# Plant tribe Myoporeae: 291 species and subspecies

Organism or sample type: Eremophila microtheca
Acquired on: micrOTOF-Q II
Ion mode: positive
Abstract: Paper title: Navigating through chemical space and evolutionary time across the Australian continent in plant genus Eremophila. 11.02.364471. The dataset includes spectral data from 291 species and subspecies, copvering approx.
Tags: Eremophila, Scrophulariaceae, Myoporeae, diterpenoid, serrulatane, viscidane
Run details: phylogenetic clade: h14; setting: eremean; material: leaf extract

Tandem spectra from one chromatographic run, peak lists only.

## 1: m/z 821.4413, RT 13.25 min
ion 375.2169: 100 / ion 393.2284: 73 / ion 297.1726: 58 / ion 113.0972: 33 / ion 309.1681: 31 / ion 376.2249: 31 / ion 333.2030: 27 / ion 315.1901: 23 / ion 357.2098: 20 / ion 394.2257: 18 / ion 201.1238: 17 / ion 333.2481: 12 / ion 175.1448: 11 / ion 316.1982: 10 / ion 298.1762: 10 / ion 205.1603: 9 / ion 334.2148: 9 / ion 411.2506: 8 / ion 305.2068: 6 / ion 323.1808: 6 / ion 237.1455: 6 / ion 247.1330: 6 / ion 255.1598: 6 / ion 281.1869: 6 / ion 310.2146: 6 / ion 287.1947: 6 / ion 358.2063: 5 / ion 119.0894: 5 / ion 251.1698: 5 / ion 310.1797: 5 / ion 202.1282: 5 / ion 318.1886: 5 / ion 269.1890: 4 / ion 256.1556: 4 / ion 377.2039: 4 / ion 107.0846: 4.

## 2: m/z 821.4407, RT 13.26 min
ion 375.2184: 100 / ion 297.1759: 61 / ion 393.2234: 59 / ion 315.1945: 31 / ion 309.1731: 25 / ion 333.2066: 25 / ion 376.2195: 25 / ion 113.0955: 15 / ion 394.2228: 14 / ion 357.2059: 13 / ion 201.1241: 13 / ion 298.1688: 13 / ion 411.2335: 13 / ion 219.1328: 9 / ion 287.1953: 9 / ion 255.1578: 9 / ion 323.1888: 8 / ion 205.1553: 7 / ion 281.1766: 7 / ion 310.1663: 7 / ion 237.1542: 7 / ion 316.1992: 6 / ion 334.2401: 6 / ion 334.1906: 5 / ion 325.1789: 5 / ion 412.2776: 5 / ion 231.1313: 5 / ion 663.3726: 4 / ion 119.0839: 4 / ion 305.1904: 4 / ion 193.1593: 4 / ion 238.1416: 4 / ion 358.2122: 4 / ion 192.1787: 4 / ion 193.2108: 4 / ion 95.0483: 4.

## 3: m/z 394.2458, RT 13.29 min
ion 376.2609: 100 / ion 191.1420: 40 / ion 377.2633: 33 / ion 219.1345: 33 / ion 299.1995: 28 / ion 127.1101: 28 / ion 201.1272: 22 / ion 95.0509: 21 / ion 173.0956: 20 / ion 297.1681: 18 / ion 209.1527: 16 / ion 159.0794: 14 / ion 255.1633: 14 / ion 247.1377: 12 / ion 133.1015: 11 / ion 237.1444: 11 / ion 173.1358: 10 / ion 175.1470: 10 / ion 83.0468: 8 / ion 119.0855: 8 / ion 298.1641: 8 / ion 271.2031: 8 / ion 165.0925: 7 / ion 233.1878: 7 / ion 151.0746: 7 / ion 199.1113: 7 / ion 315.1946: 7 / ion 213.1267: 7 / ion 71.0498: 7 / ion 128.1142: 6 / ion 203.1401: 6 / ion 113.1072: 6 / ion 93.0822: 6 / ion 107.0981: 6 / ion 149.1055: 6 / ion 213.1625: 6.

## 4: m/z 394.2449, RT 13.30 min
ion 376.2594: 100 / ion 127.1118: 44 / ion 201.1289: 25 / ion 191.1417: 22 / ion 377.2551: 22 / ion 299.2005: 21 / ion 173.0935: 19 / ion 95.0477: 18 / ion 297.1700: 17 / ion 219.1460: 15 / ion 71.0486: 14 / ion 159.0816: 12 / ion 128.1135: 10 / ion 133.0987: 10 / ion 220.1410: 9 / ion 293.1971: 8 / ion 229.1199: 7 / ion 237.1436: 7 / ion 192.1383: 7 / ion 119.0858: 7 / ion 298.1845: 7 / ion 175.1127: 6 / ion 161.0943: 6 / ion 315.1903: 6 / ion 213.1239: 6 / ion 300.2414: 6 / ion 255.1622: 6 / ion 123.1157: 5 / ion 123.1459: 5 / ion 161.1292: 5 / ion 163.1855: 5 / ion 269.2186: 5 / ion 113.0680: 5 / ion 202.1219: 5 / ion 251.1649: 5 / ion 378.2496: 5.

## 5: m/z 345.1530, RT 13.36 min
ion 189.0539: 100 / ion 329.1734: 54 / ion 207.0644: 48 / ion 327.1584: 46 / ion 243.0983: 40 / ion 311.1666: 30 / ion 283.1672: 29 / ion 109.1032: 23 / ion 187.0417: 18 / ion 227.1074: 17 / ion 269.1160: 16 / ion 309.1499: 16 / ion 231.0992: 16 / ion 97.0647: 15 / ion 265.1655: 15 / ion 328.1571: 14 / ion 201.0504: 13 / ion 71.0509: 12 / ion 255.1125: 12 / ion 127.1114: 12 / ion 241.0856: 12 / ion 203.0661: 11 / ion 215.1111: 11 / ion 225.0858: 11 / ion 281.1382: 11 / ion 125.0959: 11 / ion 267.1387: 11 / ion 285.1823: 10 / ion 215.0724: 9 / ion 188.0409: 9 / ion 225.1290: 9 / ion 267.0990: 9 / ion 190.0590: 9 / ion 69.0341: 8 / ion 228.1151: 8 / ion 253.1147: 8.

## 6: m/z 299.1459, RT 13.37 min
ion 197.0967: 100 / ion 255.1736: 53 / ion 239.1419: 24 / ion 179.0847: 22 / ion 183.0795: 20 / ion 256.1778: 19 / ion 211.1098: 18 / ion 195.0766: 17 / ion 196.0850: 17 / ion 198.1002: 15 / ion 209.0977: 13 / ion 210.1040: 13 / ion 182.0711: 13 / ion 279.1670: 12 / ion 171.0789: 10 / ion 169.1001: 10 / ion 167.0836: 9 / ion 213.1242: 9 / ion 193.0998: 8 / ion 225.1198: 8 / ion 199.1111: 8 / ion 224.1256: 8 / ion 83.0497: 7 / ion 185.0958: 7 / ion 214.1310: 7 / ion 241.1615: 7 / ion 206.1134: 6 / ion 93.0686: 6 / ion 240.2799: 6 / ion 186.0955: 6 / ion 207.1343: 6 / ion 81.0778: 5 / ion 192.1383: 5 / ion 196.1458: 5 / ion 159.0828: 5 / ion 215.2222: 5.

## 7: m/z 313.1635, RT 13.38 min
ion 257.1158: 100 / ion 109.1005: 82 / ion 191.0665: 62 / ion 95.0861: 50 / ion 243.0994: 43 / ion 215.0723: 43 / ion 171.0802: 36 / ion 161.0922: 34 / ion 271.1346: 30 / ion 159.0795: 30 / ion 229.0840: 27 / ion 217.0859: 23 / ion 213.1284: 23 / ion 203.0671: 21 / ion 199.1145: 20 / ion 147.0783: 18 / ion 67.0563: 18 / ion 231.1051: 17 / ion 225.1326: 17 / ion 205.0847: 17 / ion 81.0712: 17 / ion 145.0648: 15 / ion 69.0683: 15 / ion 173.0958: 14 / ion 177.0865: 13 / ion 189.0608: 13 / ion 123.1162: 12 / ion 201.0599: 12 / ion 197.0974: 11 / ion 151.0399: 11 / ion 185.0946: 11 / ion 216.1096: 11 / ion 214.1010: 11 / ion 227.1426: 11 / ion 203.1061: 10 / ion 258.1199: 10.

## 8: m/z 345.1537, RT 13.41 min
ion 189.0542: 100 / ion 329.1729: 60 / ion 207.0630: 55 / ion 243.1036: 54 / ion 327.1547: 48 / ion 283.1672: 29 / ion 309.1481: 28 / ion 229.1166: 27 / ion 201.0572: 21 / ion 215.0709: 21 / ion 311.1702: 19 / ion 203.0664: 19 / ion 97.0631: 19 / ion 231.1031: 18 / ion 227.1094: 18 / ion 187.0369: 18 / ion 253.0876: 17 / ion 127.1099: 17 / ion 109.1021: 16 / ion 328.1533: 16 / ion 69.0337: 16 / ion 281.1539: 15 / ion 190.0569: 15 / ion 225.0887: 13 / ion 227.0714: 13 / ion 255.0984: 12 / ion 249.1121: 12 / ion 71.0527: 12 / ion 125.0991: 12 / ion 205.0505: 11 / ion 245.1209: 11 / ion 269.1151: 10 / ion 81.0727: 10 / ion 241.1195: 9 / ion 241.0808: 9 / ion 285.1826: 9.

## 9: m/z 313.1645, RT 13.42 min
ion 257.1177: 100 / ion 109.1007: 75 / ion 191.0684: 46 / ion 215.0683: 40 / ion 95.0857: 37 / ion 271.1288: 33 / ion 203.0667: 30 / ion 69.0670: 30 / ion 229.0891: 26 / ion 147.0817: 24 / ion 217.0849: 23 / ion 171.0808: 22 / ion 258.1192: 22 / ion 213.1243: 21 / ion 243.1038: 21 / ion 159.0815: 21 / ion 81.0698: 18 / ion 192.0736: 17 / ion 158.0728: 16 / ion 231.1024: 16 / ion 185.1026: 15 / ion 145.0599: 13 / ion 239.1118: 13 / ion 199.1124: 12 / ion 225.0878: 12 / ion 189.0553: 12 / ion 173.0600: 12 / ion 123.1232: 12 / ion 198.1022: 11 / ion 225.1327: 11 / ion 189.0888: 11 / ion 147.0425: 10 / ion 160.0878: 10 / ion 214.1264: 10 / ion 200.1190: 10 / ion 173.1016: 9.

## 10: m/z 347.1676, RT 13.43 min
ion 189.0546: 100 / ion 207.0624: 73 / ion 329.1753: 65 / ion 311.1653: 22 / ion 231.1004: 20 / ion 249.1136: 20 / ion 203.0719: 18 / ion 219.0554: 17 / ion 330.1764: 17 / ion 201.0548: 17 / ion 243.1067: 16 / ion 327.1478: 15 / ion 285.1824: 13 / ion 255.0997: 12 / ion 313.1768: 12 / ion 190.0544: 11 / ion 187.0402: 11 / ion 229.1205: 11 / ion 69.0717: 10 / ion 208.0701: 10 / ion 161.0588: 9 / ion 127.1114: 9 / ion 271.1620: 9 / ion 221.0777: 9 / ion 331.1861: 9 / ion 244.1062: 9 / ion 283.1671: 9 / ion 188.0436: 8 / ion 215.0687: 8 / ion 109.1033: 8 / ion 265.1578: 8 / ion 227.1115: 8 / ion 257.1267: 8 / ion 235.0913: 7 / ion 310.1491: 7 / ion 312.1684: 7.

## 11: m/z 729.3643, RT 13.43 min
ion 347.1831: 100 / ion 329.1738: 74 / ion 348.1932: 23 / ion 207.0626: 18 / ion 330.1872: 11 / ion 319.1920: 10 / ion 273.1125: 8 / ion 221.0833: 7 / ion 127.1078: 7 / ion 289.1495: 6 / ion 331.2105: 5 / ion 205.0532: 5 / ion 311.1745: 5 / ion 347.2935: 5 / ion 329.3548: 5 / ion 255.1041: 5 / ion 564.3882: 4 / ion 165.9232: 4 / ion 213.0903: 4 / ion 123.1215: 4 / ion 291.1209: 4 / ion 249.1123: 4 / ion 81.0680: 4 / ion 95.0834: 4 / ion 109.1034: 4 / ion 287.1211: 4 / ion 601.1122: 3 / ion 285.1151: 3.

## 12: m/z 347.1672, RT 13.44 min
ion 189.0524: 100 / ion 207.0649: 77 / ion 329.1756: 65 / ion 243.1036: 32 / ion 311.1670: 30 / ion 231.1013: 26 / ion 187.0369: 20 / ion 229.1138: 16 / ion 109.1030: 15 / ion 255.0971: 15 / ion 330.1758: 13 / ion 203.0676: 13 / ion 205.0499: 12 / ion 249.1107: 11 / ion 69.0711: 11 / ion 313.1873: 11 / ion 190.0571: 10 / ion 211.1075: 10 / ion 215.1024: 10 / ion 257.1373: 10 / ion 208.0623: 10 / ion 285.1773: 9 / ion 219.0707: 9 / ion 232.1036: 9 / ion 327.1645: 9 / ion 271.1277: 9 / ion 221.0791: 9 / ion 261.1129: 9 / ion 127.1110: 8 / ion 201.0580: 8 / ion 269.1243: 8 / ion 69.0361: 7 / ion 253.1575: 7 / ion 107.0835: 7 / ion 283.1697: 7 / ion 163.0718: 7.

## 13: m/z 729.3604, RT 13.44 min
ion 347.1869: 100 / ion 329.1729: 84 / ion 330.1801: 19 / ion 207.0646: 15 / ion 348.1867: 15 / ion 127.1111: 11 / ion 109.1077: 10 / ion 349.1852: 9 / ion 319.1982: 8 / ion 311.1589: 7 / ion 221.0779: 7 / ion 249.1100: 5 / ion 727.3626: 5 / ion 128.1145: 4 / ion 219.0588: 4 / ion 273.1149: 4 / ion 287.1197: 4 / ion 365.1906: 4 / ion 331.1845: 4 / ion 285.2300: 4 / ion 208.0629: 4 / ion 231.0777: 3 / ion 233.0765: 3 / ion 332.1776: 3 / ion 337.1608: 3 / ion 285.1712: 3.

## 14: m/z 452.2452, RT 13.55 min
ion 281.1881: 100 / ion 239.1416: 52 / ion 225.1267: 39 / ion 159.0806: 32 / ion 282.1922: 25 / ion 219.1030: 17 / ion 173.0939: 14 / ion 215.1464: 13 / ion 240.1466: 11 / ion 199.1133: 11 / ion 213.1290: 11 / ion 299.2002: 10 / ion 226.1292: 10 / ion 298.1864: 10 / ion 255.1684: 9 / ion 341.2110: 8 / ion 175.0739: 8 / ion 161.0966: 8 / ion 211.1081: 8 / ion 315.1967: 8 / ion 241.1296: 8 / ion 283.1936: 7 / ion 237.1346: 7 / ion 269.1913: 7 / ion 189.0851: 6 / ion 171.0820: 6 / ion 109.0998: 6 / ion 197.0944: 6 / ion 217.1170: 6 / ion 253.1543: 6 / ion 259.1409: 6 / ion 185.0959: 6 / ion 177.0879: 6 / ion 95.0852: 6 / ion 228.1466: 5 / ion 279.1665: 5.

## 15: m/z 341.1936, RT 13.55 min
ion 239.1411: 100 / ion 281.1896: 54 / ion 225.1272: 36 / ion 109.1000: 14 / ion 240.1428: 14 / ion 175.1102: 12 / ion 282.1966: 10 / ion 239.2073: 10 / ion 226.1295: 8 / ion 241.1646: 8 / ion 211.1248: 7 / ion 253.1604: 6 / ion 213.1219: 6 / ion 183.0891: 6 / ion 173.0855: 6 / ion 171.0759: 5 / ion 283.1964: 5 / ion 161.1004: 5 / ion 186.1055: 5 / ion 255.1664: 5 / ion 269.1881: 5 / ion 252.1509: 5 / ion 197.0969: 5 / ion 185.0898: 4 / ion 184.0838: 4 / ion 187.1169: 4.

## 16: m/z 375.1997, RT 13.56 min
ion 281.1889: 100 / ion 239.1434: 57 / ion 225.1290: 49 / ion 226.1413: 20 / ion 255.1741: 19 / ion 282.1947: 18 / ion 256.1744: 16 / ion 211.1104: 16 / ion 213.1257: 16 / ion 240.1428: 14 / ion 197.0978: 13 / ion 252.1486: 12 / ion 299.2014: 10 / ion 173.0909: 10 / ion 187.1072: 10 / ion 215.1449: 9 / ion 214.1316: 8 / ion 172.0885: 8 / ion 253.1548: 8 / ion 199.1125: 7 / ion 302.1931: 7 / ion 210.1049: 7 / ion 254.1668: 6 / ion 159.0849: 6 / ion 227.1376: 6 / ion 201.1248: 6 / ion 184.0948: 5 / ion 189.0791: 5 / ion 283.1964: 5 / ion 243.1350: 5 / ion 97.0933: 5 / ion 267.1554: 5 / ion 266.1625: 5 / ion 209.1315: 5 / ion 223.1161: 5 / ion 238.1277: 5.

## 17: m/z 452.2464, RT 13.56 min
ion 281.1887: 100 / ion 239.1425: 50 / ion 225.1263: 37 / ion 282.1928: 27 / ion 159.0793: 21 / ion 240.1469: 18 / ion 213.1261: 15 / ion 219.1026: 13 / ion 197.0957: 12 / ion 211.1144: 11 / ion 173.0951: 10 / ion 199.1075: 8 / ion 227.1425: 8 / ion 255.1738: 7 / ion 226.1332: 7 / ion 171.0800: 7 / ion 215.1416: 7 / ion 185.0974: 7 / ion 298.1904: 6 / ion 341.2139: 6 / ion 299.1902: 6 / ion 109.1001: 6 / ion 172.0889: 6 / ion 187.1100: 5 / ion 253.1536: 5 / ion 200.1150: 5 / ion 161.0939: 5 / ion 201.1275: 5 / ion 315.1975: 5 / ion 177.0879: 4 / ion 269.1846: 4 / ion 212.1176: 4 / ion 283.1932: 4 / ion 257.1497: 4 / ion 95.0844: 4 / ion 279.2065: 4.

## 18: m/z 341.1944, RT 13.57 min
ion 239.1404: 100 / ion 225.1258: 63 / ion 281.1917: 58 / ion 240.1422: 18 / ion 197.0924: 15 / ion 226.1325: 14 / ion 282.1927: 13 / ion 109.1017: 8 / ion 211.1127: 8 / ion 213.1282: 8 / ion 255.1750: 7 / ion 227.1462: 7 / ion 185.1003: 7 / ion 299.2096: 6 / ion 253.1572: 6 / ion 283.1909: 6 / ion 199.1137: 6 / ion 161.0941: 5 / ion 175.1088: 5 / ion 266.1606: 4 / ion 196.0865: 4 / ion 187.1220: 4 / ion 183.0843: 3 / ion 256.1710: 3 / ion 171.0774: 3 / ion 172.1698: 3 / ion 237.1682: 3 / ion 317.9355: 3.

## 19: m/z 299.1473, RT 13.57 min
ion 197.0957: 100 / ion 198.1000: 38 / ion 210.1013: 38 / ion 211.1119: 34 / ion 239.1428: 33 / ion 169.0981: 24 / ion 171.0811: 21 / ion 179.0841: 21 / ion 195.0791: 19 / ion 196.0885: 18 / ion 224.1195: 15 / ion 183.0786: 15 / ion 155.0845: 12 / ion 185.0917: 11 / ion 193.1009: 10 / ion 212.1116: 9 / ion 182.0734: 9 / ion 209.0954: 9 / ion 225.1289: 8 / ion 199.1059: 8 / ion 184.0845: 8 / ion 147.0767: 8 / ion 181.0722: 8 / ion 237.1424: 8 / ion 172.0846: 7 / ion 214.1296: 7 / ion 240.1440: 7 / ion 183.1146: 7 / ion 280.1916: 6 / ion 154.0779: 6 / ion 168.1053: 6 / ion 167.0877: 6 / ion 170.1181: 6 / ion 200.1113: 6 / ion 180.0925: 6 / ion 141.0875: 6.

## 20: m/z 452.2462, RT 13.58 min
ion 281.1889: 100 / ion 239.1438: 85 / ion 225.1277: 50 / ion 159.0816: 20 / ion 240.1489: 20 / ion 282.1929: 19 / ion 219.1039: 12 / ion 341.2094: 11 / ion 226.1302: 11 / ion 197.0964: 10 / ion 199.1125: 9 / ion 215.1391: 9 / ion 255.1724: 8 / ion 227.1385: 8 / ion 161.0976: 8 / ion 201.1278: 7 / ion 185.0992: 7 / ion 315.1971: 7 / ion 213.1313: 6 / ion 211.1109: 5 / ion 171.0800: 5 / ion 173.0948: 5 / ion 237.1340: 5 / ion 299.1968: 5 / ion 109.1024: 5 / ion 189.0915: 5 / ion 283.2003: 4 / ion 269.1985: 4 / ion 69.0701: 3 / ion 95.0852: 3 / ion 97.0643: 3 / ion 298.1985: 3 / ion 297.1881: 3 / ion 193.0832: 3 / ion 183.0801: 3 / ion 241.1588: 3.

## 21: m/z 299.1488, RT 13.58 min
ion 197.0958: 100 / ion 210.1017: 32 / ion 169.0994: 30 / ion 239.1454: 28 / ion 195.0795: 24 / ion 211.1149: 24 / ion 198.0977: 20 / ion 179.0836: 20 / ion 183.0806: 17 / ion 224.1174: 16 / ion 240.1476: 16 / ion 182.0680: 16 / ion 171.0769: 11 / ion 154.0734: 11 / ion 185.0999: 10 / ion 196.0828: 10 / ion 193.1000: 10 / ion 209.0970: 9 / ion 147.0822: 8 / ion 183.1110: 8 / ion 182.1024: 7 / ion 255.1676: 7 / ion 221.1381: 7 / ion 212.1143: 7 / ion 225.1242: 7 / ion 181.0687: 7 / ion 167.0894: 6 / ion 199.1116: 6 / ion 223.1135: 6 / ion 297.1801: 6 / ion 159.0831: 5 / ion 155.0876: 5 / ion 145.0640: 5 / ion 69.0352: 5 / ion 180.0859: 5 / ion 238.1363: 4.

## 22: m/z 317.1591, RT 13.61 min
ion 257.1523: 100 / ion 99.0813: 87 / ion 159.0799: 85 / ion 239.1425: 83 / ion 197.0960: 78 / ion 173.0936: 60 / ion 85.0643: 58 / ion 229.1608: 41 / ion 198.0986: 27 / ion 258.1567: 25 / ion 185.0938: 20 / ion 201.0891: 19 / ion 169.0953: 17 / ion 67.0546: 17 / ion 213.1248: 17 / ion 210.1057: 17 / ion 211.1112: 16 / ion 183.0789: 15 / ion 224.1208: 15 / ion 199.1111: 15 / ion 174.0988: 14 / ion 183.1113: 14 / ion 225.1233: 14 / ion 171.0782: 14 / ion 240.1454: 14 / ion 184.0920: 13 / ion 221.1320: 13 / ion 195.0806: 13 / ion 81.0713: 12 / ion 161.0939: 12 / ion 187.1133: 11 / ion 215.1123: 11 / ion 158.0746: 11 / ion 172.0829: 11 / ion 160.0835: 10 / ion 155.0849: 10.

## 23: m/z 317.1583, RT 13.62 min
ion 257.1537: 100 / ion 159.0805: 69 / ion 99.0802: 61 / ion 173.0962: 60 / ion 197.0983: 58 / ion 85.0643: 53 / ion 239.1435: 47 / ion 229.1550: 28 / ion 67.0541: 26 / ion 201.0944: 16 / ion 174.0982: 16 / ion 185.0953: 16 / ion 224.1189: 15 / ion 195.0788: 15 / ion 258.1585: 14 / ion 213.1281: 14 / ion 187.1097: 14 / ion 145.1004: 13 / ion 215.1064: 12 / ion 171.0792: 12 / ion 209.0955: 12 / ion 199.1122: 12 / ion 210.1032: 12 / ion 211.1143: 11 / ion 169.0986: 11 / ion 198.0998: 11 / ion 160.0858: 10 / ion 227.1415: 10 / ion 183.0829: 10 / ion 240.1490: 9 / ion 221.1230: 9 / ion 184.0824: 8 / ion 200.1171: 8 / ion 187.0775: 8 / ion 186.0993: 7 / ion 172.0854: 7.

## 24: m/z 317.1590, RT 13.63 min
ion 257.1534: 100 / ion 173.0956: 91 / ion 197.0965: 87 / ion 99.0817: 83 / ion 85.0647: 80 / ion 239.1433: 80 / ion 159.0807: 72 / ion 229.1574: 44 / ion 201.0923: 27 / ion 183.0815: 22 / ion 258.1588: 21 / ion 224.1194: 20 / ion 67.0535: 20 / ion 169.1007: 19 / ion 171.0789: 17 / ion 210.1001: 17 / ion 195.0815: 17 / ion 213.1293: 16 / ion 209.0928: 15 / ion 215.1073: 14 / ion 221.1305: 14 / ion 211.1198: 13 / ion 198.0952: 13 / ion 161.0948: 13 / ion 230.1639: 13 / ion 155.0858: 12 / ion 199.1089: 12 / ion 240.1463: 12 / ion 185.0981: 12 / ion 172.0852: 11 / ion 227.1426: 11 / ion 145.0989: 11 / ion 81.0702: 10 / ion 187.0715: 10 / ion 187.1123: 10 / ion 184.0876: 9.

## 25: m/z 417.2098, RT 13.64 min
ion 239.1430: 100 / ion 197.0959: 35 / ion 240.1490: 20 / ion 297.1855: 18 / ion 199.1111: 17 / ion 201.1278: 15 / ion 237.1288: 15 / ion 279.1709: 13 / ion 213.1277: 12 / ion 183.0748: 11 / ion 159.0798: 11 / ion 241.1567: 10 / ion 211.1124: 10 / ion 171.0795: 9 / ion 269.1839: 9 / ion 97.0650: 8 / ion 253.1602: 8 / ion 227.1436: 7 / ion 225.1312: 7 / ion 299.1699: 7 / ion 219.1010: 6 / ion 198.1020: 6 / ion 255.1719: 6 / ion 298.1895: 5 / ion 224.1185: 4 / ion 243.0924: 4 / ion 185.0935: 4 / ion 255.1451: 4 / ion 238.1292: 4 / ion 81.0702: 4 / ion 241.1192: 4 / ion 270.1991: 3 / ion 223.1151: 3 / ion 173.0967: 3 / ion 161.0955: 3 / ion 85.0639: 3.

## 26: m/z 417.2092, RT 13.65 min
ion 239.1425: 100 / ion 197.0956: 31 / ion 240.1459: 20 / ion 201.1265: 19 / ion 297.1877: 15 / ion 199.1106: 14 / ion 269.1888: 14 / ion 237.1287: 14 / ion 97.0631: 13 / ion 211.1133: 12 / ion 213.1261: 10 / ion 171.0814: 8 / ion 198.1008: 8 / ion 225.1291: 7 / ion 279.1736: 7 / ion 227.1436: 7 / ion 299.1653: 7 / ion 219.0990: 7 / ion 255.1753: 6 / ion 159.0798: 6 / ion 253.1608: 5 / ion 202.1278: 5 / ion 223.1104: 5 / ion 85.0619: 5 / ion 241.1213: 5 / ion 241.1588: 4 / ion 243.0955: 4 / ion 185.0933: 4 / ion 183.0801: 4 / ion 198.1400: 4 / ion 255.1334: 4 / ion 215.1392: 4 / ion 184.0960: 3 / ion 161.0943: 3 / ion 256.1726: 3 / ion 298.2005: 3.

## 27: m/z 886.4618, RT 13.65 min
ion 452.2623: 100 / ion 341.2086: 56 / ion 297.1842: 35 / ion 239.1441: 26 / ion 453.2664: 26 / ion 357.2107: 23 / ion 225.1254: 16 / ion 342.2151: 11 / ion 417.2276: 9 / ion 315.1859: 9 / ion 299.1674: 8 / ion 298.1933: 7 / ion 418.2526: 7 / ion 279.1682: 7 / ion 358.2114: 7 / ion 201.1261: 6 / ion 240.1487: 6 / ion 97.0650: 5 / ion 454.2599: 5 / ion 285.1407: 5 / ion 281.1881: 4 / ion 243.1347: 4 / ion 269.1985: 4 / ion 282.2038: 3 / ion 345.2139: 3 / ion 213.1271: 3 / ion 267.8622: 3 / ion 199.1145: 3 / ion 345.1680: 3 / ion 227.1482: 3 / ion 359.2100: 3 / ion 197.0940: 2 / ion 452.5372: 2 / ion 211.1548: 2 / ion 229.1626: 2 / ion 476.1781: 2.

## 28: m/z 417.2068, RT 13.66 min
ion 239.1433: 100 / ion 197.0953: 39 / ion 201.1245: 22 / ion 240.1438: 18 / ion 269.1881: 14 / ion 297.1854: 14 / ion 199.1097: 13 / ion 279.1735: 12 / ion 159.0812: 9 / ion 213.1282: 9 / ion 211.1145: 8 / ion 237.1308: 8 / ion 97.0660: 8 / ion 183.0847: 7 / ion 185.0939: 7 / ion 241.1568: 6 / ion 85.0631: 6 / ion 253.1570: 6 / ion 241.1253: 6 / ion 225.1278: 5 / ion 223.1077: 5 / ion 198.0992: 5 / ion 299.1689: 5 / ion 243.1004: 5 / ion 171.0786: 5 / ion 255.1629: 5 / ion 298.1897: 4 / ion 161.0927: 4 / ion 107.0844: 4 / ion 202.1295: 3 / ion 215.1348: 3 / ion 257.1500: 3 / ion 224.1187: 3 / ion 300.1645: 3 / ion 264.1415: 3 / ion 227.1468: 3.

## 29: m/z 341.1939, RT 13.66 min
ion 239.1421: 100 / ion 225.1272: 43 / ion 281.1908: 26 / ion 240.1459: 17 / ion 197.0942: 12 / ion 226.1312: 8 / ion 282.1913: 6 / ion 245.0754: 4 / ion 95.0879: 3 / ion 253.1554: 3 / ion 223.1176: 2 / ion 184.0888: 2 / ion 211.1122: 2.

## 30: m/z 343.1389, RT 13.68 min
ion 225.1279: 100 / ion 239.1441: 97 / ion 281.1906: 37 / ion 240.1483: 35 / ion 226.1274: 22 / ion 197.0929: 21 / ion 245.0819: 17 / ion 282.1902: 15 / ion 109.0981: 13 / ion 244.0680: 10 / ion 325.1468: 10 / ion 227.1406: 9 / ion 184.0903: 7 / ion 241.0941: 7 / ion 231.0622: 7 / ion 213.1326: 6 / ion 283.2011: 6 / ion 241.1602: 5 / ion 265.1202: 5 / ion 231.0959: 5 / ion 251.1472: 5 / ion 207.1178: 5 / ion 228.1064: 5 / ion 253.1587: 5 / ion 257.0977: 5 / ion 69.0686: 5 / ion 198.1104: 5 / ion 243.0783: 4 / ion 255.1608: 4 / ion 269.1075: 4 / ion 233.0853: 4 / ion 199.1065: 4 / ion 246.1138: 4.
